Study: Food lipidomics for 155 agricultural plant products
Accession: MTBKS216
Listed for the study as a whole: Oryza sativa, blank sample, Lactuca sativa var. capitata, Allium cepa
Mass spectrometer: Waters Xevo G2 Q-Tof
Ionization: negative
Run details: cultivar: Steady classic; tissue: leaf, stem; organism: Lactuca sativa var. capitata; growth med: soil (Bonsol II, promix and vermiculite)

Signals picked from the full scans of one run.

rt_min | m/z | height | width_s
12.88 | 320.717 | 2.0e2 | 3
12.88 | 137.009 | 1.5e2 | 2
12.90 | 132.868 | 1.9e2 | 2
12.90 | 121.043 | 3.3e2 | 2
12.90 | 691.429 | 3.0e2 | 3
12.90 | 667.432 | 1.5e2 | 2
12.91 | 669.459 | 5.7e2 | 2
12.91 | 670.450 | 3.0e2 | 2
12.91 | 136.055 | 1.6e2 | 2
12.91 | 182.923 | 2.8e2 | 1
12.91 | 137.005 | 2.3e2 | 2
12.92 | 673.469 | 3.3e2 | 2
12.92 | 130.965 | 3.1e2 | 3
12.93 | 146.963 | 3.6e2 | 3
12.93 | 324.708 | 1.6e2 | 2
12.94 | 144.879 | 2.2e2 | 4
12.95 | 670.463 | 3.5e2 | 2
12.95 | 219.848 | 2.1e2 | 3
12.95 | 134.866 | 2.1e2 | 3
12.95 | 694.459 | 3.5e2 | 4
12.95 | 142.883 | 1.6e2 | 4
12.96 | 160.843 | 3.1e2 | 3
12.96 | 320.720 | 2.4e2 | 3
12.97 | 137.012 | 1.6e2 | 1
12.97 | 694.452 | 3.9e2 | 4
12.97 | 182.839 | 2.5e2 | 2
12.98 | 448.889 | 3.0e2 | 1
12.98 | 691.438 | 2.6e2 | 4
12.98 | 672.478 | 4.7e2 | 1
12.99 | 322.714 | 3.2e2 | 3
13.00 | 670.455 | 2.1e2 | 5
13.00 | 160.846 | 3.2e2 | 2
13.00 | 137.008 | 2.4e2 | 3
13.01 | 188.974 | 2.5e2 | 4
13.01 | 134.869 | 1.8e2 | 4
13.02 | 182.922 | 4.9e2 | 5
13.02 | 669.437 | 4.8e2 | 1
13.02 | 146.964 | 2.8e2 | 5
13.03 | 693.459 | 5.0e2 | 3
13.03 | 304.916 | 3.1e2 | 2
